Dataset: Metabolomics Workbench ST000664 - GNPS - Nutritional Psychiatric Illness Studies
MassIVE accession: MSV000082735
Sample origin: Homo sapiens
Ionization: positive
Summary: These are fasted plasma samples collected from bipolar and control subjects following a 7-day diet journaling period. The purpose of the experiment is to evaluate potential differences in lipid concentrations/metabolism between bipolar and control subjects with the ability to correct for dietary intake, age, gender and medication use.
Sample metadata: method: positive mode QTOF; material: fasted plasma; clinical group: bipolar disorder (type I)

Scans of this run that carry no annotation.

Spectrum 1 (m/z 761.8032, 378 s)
Ion m/z | Rel. Int.
124.9994 | 4
184.0735 | 100
185.0766 | 52
186.0776 | 40
187.0798 | 6
759.1379 | 7

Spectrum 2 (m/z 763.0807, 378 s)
Ion m/z | Rel. Int.
124.9993 | 5
184.0727 | 100
185.0755 | 44
186.0762 | 52
187.0786 | 14
500.3386 | 4
760.1581 | 6
761.5572 | 12

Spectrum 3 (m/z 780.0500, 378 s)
Ion m/z | Rel. Int.
184.0733 | 52
185.0758 | 6
597.4869 | 7
721.4792 | 9
758.5682 | 67
759.5726 | 100
760.5737 | 55

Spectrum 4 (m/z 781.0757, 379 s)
Ion m/z | Rel. Int.
184.0730 | 100
575.5032 | 19
597.4858 | 73
598.4895 | 32
721.4763 | 75
722.4860 | 44
758.5684 | 55
759.5731 | 60
760.5765 | 69
761.5784 | 41

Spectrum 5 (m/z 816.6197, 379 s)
Ion m/z | Rel. Int.
184.0736 | 15
758.5692 | 100
816.6207 | 15

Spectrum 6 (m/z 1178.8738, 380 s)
Ion m/z | Rel. Int.
184.0731 | 11
758.5693 | 93
759.5703 | 31
782.5687 | 100
783.5724 | 59
784.5726 | 3
806.5689 | 3
808.5870 | 21

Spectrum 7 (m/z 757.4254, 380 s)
Ion m/z | Rel. Int.
184.0733 | 100
185.0758 | 13
186.0802 | 4
576.4913 | 5

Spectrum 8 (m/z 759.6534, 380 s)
Ion m/z | Rel. Int.
86.0975 | 5
124.9997 | 12
184.0723 | 100
184.8509 | 5
184.9617 | 8
185.0747 | 40
496.3358 | 4
497.3413 | 7
576.5020 | 4
757.1380 | 23

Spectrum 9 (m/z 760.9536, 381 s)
Ion m/z | Rel. Int.
86.0976 | 3
124.9997 | 6
184.0729 | 100
185.0758 | 45
186.0772 | 20
758.1354 | 7

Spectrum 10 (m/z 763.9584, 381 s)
Ion m/z | Rel. Int.
184.0730 | 9
185.0767 | 5
186.0773 | 6
579.5332 | 33
623.4995 | 100

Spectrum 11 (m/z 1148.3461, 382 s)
Ion m/z | Rel. Int.
184.0723 | 7
597.4808 | 4
721.4769 | 6
758.5681 | 67
759.5684 | 7
780.5469 | 100
781.5477 | 9
1148.3312 | 15

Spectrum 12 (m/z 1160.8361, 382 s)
Ion m/z | Rel. Int.
184.0731 | 19
758.5688 | 97
759.5714 | 32
780.5508 | 100
781.5538 | 49
782.5654 | 59
783.5533 | 13
804.5502 | 54
805.5547 | 20
1160.8230 | 52

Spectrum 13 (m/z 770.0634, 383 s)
Ion m/z | Rel. Int.
184.0729 | 8
579.5332 | 15
580.5359 | 100
581.5403 | 40
752.5459 | 6
753.5505 | 3
758.5630 | 13
759.5703 | 10

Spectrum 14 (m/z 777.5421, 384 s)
Ion m/z | Rel. Int.
184.0728 | 6
478.3304 | 11
490.2891 | 2
502.3290 | 12
575.5056 | 6
649.4228 | 4
737.4566 | 2
758.5500 | 2
758.5807 | 2
777.5469 | 100

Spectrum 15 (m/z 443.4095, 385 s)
Ion m/z | Rel. Int.
57.0755 | 4
83.0905 | 5
142.0974 | 13
339.0288 | 10
351.3609 | 80
369.3843 | 20
425.3948 | 100
425.4131 | 43
426.4046 | 5

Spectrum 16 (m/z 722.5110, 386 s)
Ion m/z | Rel. Int.
184.0709 | 2
266.2849 | 1
279.2676 | 2
359.2558 | 27
361.2740 | 4
362.2455 | 3
364.2557 | 12
482.2670 | 4
581.4930 | 12
722.5073 | 100

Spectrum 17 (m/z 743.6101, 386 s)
Ion m/z | Rel. Int.
184.0735 | 37
315.2800 | 1
600.5073 | 5
601.5058 | 5
602.5114 | 23
725.5931 | 1
741.2174 | 1
743.6009 | 100

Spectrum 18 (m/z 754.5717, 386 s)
Ion m/z | Rel. Int.
184.0725 | 19
313.2760 | 1
579.5282 | 1
580.5460 | 1
582.5357 | 1
599.5016 | 13
611.5373 | 3
613.5361 | 1
695.4319 | 1
754.5627 | 100

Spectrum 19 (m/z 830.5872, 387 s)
Ion m/z | Rel. Int.
146.9817 | 4
184.0725 | 10
625.5112 | 6
647.4962 | 92
771.4880 | 100
772.5740 | 3
808.5770 | 4

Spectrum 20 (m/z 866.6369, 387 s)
Ion m/z | Rel. Int.
184.0729 | 12
808.5818 | 100
866.6329 | 17

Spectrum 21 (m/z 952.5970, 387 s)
Ion m/z | Rel. Int.
184.0729 | 11
758.5674 | 100
952.5921 | 27

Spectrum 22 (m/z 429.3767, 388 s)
Ion m/z | Rel. Int.
163.1207 | 3
165.0877 | 7
165.0968 | 6
227.1750 | 3
319.1813 | 4
319.1981 | 9
320.2114 | 4
367.1990 | 3
383.3278 | 20
429.3726 | 100

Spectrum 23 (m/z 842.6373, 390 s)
Ion m/z | Rel. Int.
184.0733 | 13
784.5824 | 100
842.6351 | 15

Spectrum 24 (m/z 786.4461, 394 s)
Ion m/z | Rel. Int.
124.9997 | 5
184.0733 | 100
185.0763 | 44
186.0775 | 19
784.0676 | 11
784.5790 | 3

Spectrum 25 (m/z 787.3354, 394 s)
Ion m/z | Rel. Int.
184.0732 | 100
185.0759 | 36
186.0778 | 24
187.0786 | 3
767.5729 | 5
772.5802 | 13
773.5849 | 4
784.5801 | 17
785.0704 | 5
785.5829 | 6

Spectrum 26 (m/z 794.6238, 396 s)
Ion m/z | Rel. Int.
184.0726 | 100
185.0751 | 19
186.0760 | 7
611.4990 | 20
653.5443 | 11
735.4896 | 28
735.5688 | 11
736.5704 | 89
785.5930 | 15
786.5912 | 13

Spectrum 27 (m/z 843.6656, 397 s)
Ion m/z | Rel. Int.
184.0728 | 12
784.5815 | 7
785.5848 | 100

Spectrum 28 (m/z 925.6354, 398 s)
Ion m/z | Rel. Int.
184.0723 | 15
731.6004 | 100
925.6364 | 18

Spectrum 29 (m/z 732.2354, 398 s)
Ion m/z | Rel. Int.
124.9995 | 3
184.0737 | 100
185.0765 | 15
714.5979 | 4

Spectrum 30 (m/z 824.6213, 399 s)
Ion m/z | Rel. Int.
184.0738 | 22
766.5736 | 100
824.6094 | 72

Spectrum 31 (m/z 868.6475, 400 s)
Ion m/z | Rel. Int.
184.0732 | 11
810.5981 | 100
868.6505 | 19

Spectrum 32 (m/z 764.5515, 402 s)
Ion m/z | Rel. Int.
184.0742 | 100
185.0776 | 47
186.0784 | 47
187.0813 | 12
579.5317 | 84
623.5104 | 6
705.4820 | 15
760.5837 | 15
762.1459 | 5

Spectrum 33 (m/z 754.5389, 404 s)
Ion m/z | Rel. Int.
184.0743 | 3
327.2931 | 11
613.5175 | 100
754.5316 | 76

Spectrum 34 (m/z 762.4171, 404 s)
Ion m/z | Rel. Int.
86.0988 | 3
125.0010 | 7
184.0746 | 100
185.0770 | 50
186.0788 | 27
497.3439 | 2
760.1478 | 13

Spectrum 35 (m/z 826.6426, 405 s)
Ion m/z | Rel. Int.
184.0742 | 15
766.5886 | 5
768.5877 | 100
826.6338 | 31

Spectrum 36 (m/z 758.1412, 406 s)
Ion m/z | Rel. Int.
124.9994 | 3
184.0730 | 100
185.0757 | 5

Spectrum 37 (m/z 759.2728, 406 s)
Ion m/z | Rel. Int.
124.9994 | 3
184.0732 | 100
185.0754 | 18
186.0759 | 3

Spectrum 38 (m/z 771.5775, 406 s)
Ion m/z | Rel. Int.
184.0726 | 77
185.0749 | 10
577.5156 | 3
599.4970 | 11
723.4883 | 16
760.5816 | 100
761.5865 | 12
762.5918 | 3
763.5930 | 3
769.1392 | 3

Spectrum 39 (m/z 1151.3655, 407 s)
Ion m/z | Rel. Int.
184.0730 | 7
599.4976 | 3
723.4871 | 7
760.5828 | 88
761.5811 | 13
782.5632 | 100
783.5580 | 12
1151.3597 | 25

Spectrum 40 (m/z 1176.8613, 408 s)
Ion m/z | Rel. Int.
184.0723 | 10
760.5789 | 100
761.5878 | 16
782.5607 | 19
798.6017 | 6
799.5971 | 4
810.6020 | 6
832.5794 | 9
834.5969 | 39
1176.8600 | 44

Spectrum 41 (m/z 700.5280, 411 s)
Ion m/z | Rel. Int.
266.2853 | 2
279.2667 | 4
311.2593 | 2
337.2733 | 65
364.2588 | 29
371.1061 | 2
460.2806 | 3
537.4860 | 2
559.5095 | 17
700.5229 | 100

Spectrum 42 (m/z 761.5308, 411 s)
Ion m/z | Rel. Int.
86.0976 | 3
124.9998 | 8
184.0728 | 100
184.9620 | 5
185.0753 | 39
496.3359 | 3
497.3404 | 3
759.1464 | 14

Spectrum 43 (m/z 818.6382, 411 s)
Ion m/z | Rel. Int.
184.0732 | 26
760.5823 | 100
810.5947 | 14

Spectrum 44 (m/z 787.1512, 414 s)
Ion m/z | Rel. Int.
86.0978 | 4
125.0001 | 9
184.0731 | 100
184.9632 | 5
185.0755 | 16
524.3692 | 3
784.0769 | 4
785.0786 | 6

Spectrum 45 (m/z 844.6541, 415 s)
Ion m/z | Rel. Int.
184.0731 | 13
786.5975 | 100
844.6447 | 17

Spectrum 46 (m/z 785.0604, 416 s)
Ion m/z | Rel. Int.
124.9994 | 3
184.0731 | 100
185.0769 | 8
760.5825 | 2
761.5753 | 2
782.0701 | 2
782.5572 | 2

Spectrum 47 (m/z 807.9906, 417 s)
Ion m/z | Rel. Int.
184.0730 | 48
185.0753 | 6
625.5167 | 8
749.5089 | 9
786.6006 | 82
787.6020 | 100
788.6054 | 37

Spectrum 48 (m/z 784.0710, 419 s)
Ion m/z | Rel. Int.
124.9986 | 3
184.0726 | 100
185.0779 | 7
782.0640 | 2
782.5685 | 2
784.0778 | 2

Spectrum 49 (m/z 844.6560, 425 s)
Ion m/z | Rel. Int.
184.0734 | 12
786.5975 | 100
844.6476 | 18

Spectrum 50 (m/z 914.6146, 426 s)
Ion m/z | Rel. Int.
184.0727 | 11
720.5828 | 100
815.6327 | 3
832.5417 | 2
914.6046 | 32

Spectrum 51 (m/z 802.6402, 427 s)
Ion m/z | Rel. Int.
184.0734 | 26
185.0765 | 2
744.5876 | 100
774.5955 | 3
775.5946 | 3

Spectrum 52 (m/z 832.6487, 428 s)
Ion m/z | Rel. Int.
184.0736 | 18
506.3593 | 3
507.3653 | 2
528.3340 | 2
529.3483 | 2
649.5133 | 14
773.5052 | 20
774.5981 | 100
812.6136 | 14
813.6178 | 2

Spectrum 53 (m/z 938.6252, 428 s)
Ion m/z | Rel. Int.
184.0728 | 11
603.5333 | 2
744.5870 | 100
746.5859 | 2
938.6112 | 40

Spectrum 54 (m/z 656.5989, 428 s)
Ion m/z | Rel. Int.
281.2480 | 3
341.3050 | 23
355.2828 | 15
621.5433 | 100
639.5496 | 8

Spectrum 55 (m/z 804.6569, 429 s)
Ion m/z | Rel. Int.
184.0732 | 14
746.6036 | 100
804.6517 | 16

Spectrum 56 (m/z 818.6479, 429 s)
Ion m/z | Rel. Int.
184.0735 | 32
633.5750 | 3
635.5421 | 4
759.5242 | 23
760.5865 | 100

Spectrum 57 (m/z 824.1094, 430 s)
Ion m/z | Rel. Int.
184.0733 | 80
185.0764 | 6
651.5319 | 13
652.5327 | 11
775.5222 | 15
776.5063 | 5
776.5296 | 7
812.6096 | 100
813.6125 | 91
824.0990 | 27

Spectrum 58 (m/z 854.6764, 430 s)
Ion m/z | Rel. Int.
184.0725 | 12
795.6112 | 3
796.6166 | 100
854.6680 | 18

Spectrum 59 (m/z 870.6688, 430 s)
Ion m/z | Rel. Int.
184.0737 | 10
812.6115 | 100
870.6650 | 15

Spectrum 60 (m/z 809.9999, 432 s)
Ion m/z | Rel. Int.
184.0737 | 100
626.5162 | 7
651.5352 | 4
750.5157 | 10
750.5610 | 3
750.5906 | 4
781.6105 | 3
784.5745 | 4
785.6747 | 3
807.6282 | 5

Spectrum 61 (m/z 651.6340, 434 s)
Ion m/z | Rel. Int.
252.2704 | 4
264.2689 | 32
282.2816 | 5
516.5179 | 8
534.5184 | 100
552.5345 | 26
651.6395 | 16

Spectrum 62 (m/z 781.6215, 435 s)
Ion m/z | Rel. Int.
184.0731 | 1
598.5515 | 15
722.5427 | 28
781.6149 | 100

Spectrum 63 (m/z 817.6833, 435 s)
Ion m/z | Rel. Int.
184.0733 | 30
758.5183 | 10
759.5560 | 6
759.6340 | 100
817.6711 | 37

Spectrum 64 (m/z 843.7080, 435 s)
Ion m/z | Rel. Int.
184.0731 | 19
784.5352 | 5
785.6509 | 100
843.6961 | 13

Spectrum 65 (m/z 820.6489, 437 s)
Ion m/z | Rel. Int.
184.0734 | 24
761.5356 | 3
762.5970 | 100

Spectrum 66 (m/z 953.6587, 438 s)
Ion m/z | Rel. Int.
184.0740 | 15
759.6285 | 100
838.6202 | 3

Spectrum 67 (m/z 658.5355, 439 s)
Ion m/z | Rel. Int.
203.1812 | 5
287.2390 | 10
337.2723 | 74
339.2893 | 16
361.2789 | 12
605.5516 | 13
623.4676 | 5
623.5286 | 58
641.5106 | 43
658.5363 | 100

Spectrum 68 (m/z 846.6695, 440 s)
Ion m/z | Rel. Int.
184.0738 | 13
788.6127 | 100
846.6580 | 19

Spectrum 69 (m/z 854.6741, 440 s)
Ion m/z | Rel. Int.
184.0732 | 12
796.6179 | 100
854.6695 | 12

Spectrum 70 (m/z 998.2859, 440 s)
Ion m/z | Rel. Int.
281.0516 | 11
341.0186 | 12
355.0690 | 27
371.1047 | 25
429.0906 | 25
445.1330 | 18
503.1051 | 8
677.5923 | 10
788.6066 | 6
998.2941 | 100

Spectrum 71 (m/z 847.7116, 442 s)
Ion m/z | Rel. Int.
184.0739 | 13
185.0763 | 2
788.6141 | 9
789.6162 | 100

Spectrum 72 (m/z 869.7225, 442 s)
Ion m/z | Rel. Int.
184.0735 | 19
811.6645 | 100
869.7146 | 14

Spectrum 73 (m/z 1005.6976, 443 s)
Ion m/z | Rel. Int.
184.0730 | 13
811.5916 | 4
811.6668 | 100
1005.6887 | 23

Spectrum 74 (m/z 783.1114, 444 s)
Ion m/z | Rel. Int.
125.0004 | 3
184.0721 | 100
185.0762 | 7
599.5045 | 2
600.5490 | 2
641.5669 | 4
724.5129 | 2
724.5602 | 5
758.5801 | 2

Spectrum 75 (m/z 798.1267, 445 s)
Ion m/z | Rel. Int.
124.9992 | 3
184.0723 | 100
185.0750 | 13
655.5626 | 9
656.5660 | 84
657.5687 | 47
785.6524 | 8
788.6185 | 13
789.6135 | 5
798.1199 | 4

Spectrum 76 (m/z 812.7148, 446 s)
Ion m/z | Rel. Int.
86.0969 | 2
124.9993 | 6
184.0728 | 100
184.9612 | 2
185.0753 | 34
794.6593 | 15
810.0630 | 11

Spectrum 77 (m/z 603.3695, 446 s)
Ion m/z | Rel. Int.
59.0622 | 4
184.0730 | 7
237.2443 | 53
313.9939 | 9
585.5858 | 100

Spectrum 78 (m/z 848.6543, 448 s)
Ion m/z | Rel. Int.
184.0735 | 20
789.6202 | 2
790.6218 | 17
845.9335 | 1
848.6480 | 100

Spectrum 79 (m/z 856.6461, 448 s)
Ion m/z | Rel. Int.
184.0719 | 17
797.6168 | 3
798.6323 | 100
856.6451 | 65

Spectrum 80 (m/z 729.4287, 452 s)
Ion m/z | Rel. Int.
184.0717 | 12
285.1669 | 11
303.1754 | 7
337.2708 | 13
338.2755 | 13
392.2906 | 8
427.2520 | 100
569.3228 | 8
588.5414 | 7
729.4190 | 29

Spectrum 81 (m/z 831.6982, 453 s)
Ion m/z | Rel. Int.
184.0735 | 30
773.6500 | 41
813.6880 | 1
829.0294 | 1
831.6903 | 100

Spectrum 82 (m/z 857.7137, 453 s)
Ion m/z | Rel. Int.
184.0735 | 14
798.6312 | 4
799.6520 | 100

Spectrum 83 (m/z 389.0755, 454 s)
Ion m/z | Rel. Int.
116.9684 | 28
134.9784 | 4
195.0361 | 100
371.0549 | 20

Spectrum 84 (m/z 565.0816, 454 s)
Ion m/z | Rel. Int.
116.9695 | 3
195.0354 | 23
268.9507 | 3
310.9981 | 5
329.0075 | 12
353.0427 | 4
371.0537 | 100
565.0864 | 9

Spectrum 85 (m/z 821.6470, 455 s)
Ion m/z | Rel. Int.
184.0728 | 1
638.5817 | 12
762.5723 | 24
763.5997 | 4
819.0004 | 1
821.6443 | 100

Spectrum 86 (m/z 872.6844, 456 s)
Ion m/z | Rel. Int.
184.0731 | 12
814.6299 | 100

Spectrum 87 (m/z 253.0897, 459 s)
Ion m/z | Rel. Int.
59.0626 | 43
88.9371 | 3
114.9516 | 3
116.9679 | 73
134.9771 | 6
152.9884 | 2
195.0358 | 100
253.0871 | 13

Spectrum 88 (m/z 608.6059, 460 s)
Ion m/z | Rel. Int.
59.0622 | 23
159.1264 | 5
309.2689 | 6
496.2656 | 20
552.3179 | 21
573.4760 | 9
573.4993 | 9
590.5793 | 18
591.4059 | 13
608.6003 | 100

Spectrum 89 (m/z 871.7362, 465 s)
Ion m/z | Rel. Int.
184.0737 | 20
813.6793 | 100
871.7332 | 13

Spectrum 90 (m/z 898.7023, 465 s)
Ion m/z | Rel. Int.
184.0739 | 17
795.6566 | 3
813.6786 | 3
827.6862 | 4
838.6204 | 6
839.1456 | 3
840.6433 | 100
868.6419 | 3

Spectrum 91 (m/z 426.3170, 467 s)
Ion m/z | Rel. Int.
86.0992 | 2
118.9181 | 3
162.9457 | 15
184.0761 | 2
222.0196 | 4
240.0348 | 2
264.2673 | 11
404.3130 | 1
417.3167 | 17
426.3169 | 100

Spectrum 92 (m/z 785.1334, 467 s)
Ion m/z | Rel. Int.
86.1014 | 4
184.0727 | 100
185.0770 | 4
339.2898 | 2
626.5828 | 3
643.6029 | 7
644.5933 | 8
767.6408 | 2
783.0830 | 7
783.1422 | 3

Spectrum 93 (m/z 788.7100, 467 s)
Ion m/z | Rel. Int.
86.0979 | 3
125.0003 | 6
184.0739 | 100
185.0765 | 37
770.6613 | 15
786.1461 | 10

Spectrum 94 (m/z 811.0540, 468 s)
Ion m/z | Rel. Int.
184.0734 | 23
626.5826 | 17
627.5853 | 62
750.5744 | 14
751.5750 | 100
752.5783 | 5
787.6833 | 3

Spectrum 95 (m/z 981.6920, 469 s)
Ion m/z | Rel. Int.
184.0731 | 15
787.6660 | 100
981.6926 | 21

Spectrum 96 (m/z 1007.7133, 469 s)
Ion m/z | Rel. Int.
184.0739 | 13
813.6838 | 100
1007.7103 | 20

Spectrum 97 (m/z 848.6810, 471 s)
Ion m/z | Rel. Int.
184.0737 | 52
789.5668 | 9
789.6702 | 3
790.6322 | 100
845.9369 | 3

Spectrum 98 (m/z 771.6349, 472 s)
Ion m/z | Rel. Int.
184.0714 | 5
264.2705 | 7
612.6108 | 28
629.5676 | 2
630.6119 | 82
710.5734 | 3
753.6038 | 5
753.6321 | 7
771.6261 | 100

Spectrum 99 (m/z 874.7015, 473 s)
Ion m/z | Rel. Int.
184.0734 | 32
815.5806 | 4
815.6826 | 4
816.6498 | 100

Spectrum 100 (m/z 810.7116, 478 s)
Ion m/z | Rel. Int.
184.0727 | 5
264.2679 | 24
282.2779 | 4
600.6050 | 3
612.6050 | 16
614.6172 | 4
630.6157 | 53
648.6258 | 8
751.5750 | 3
792.6666 | 100
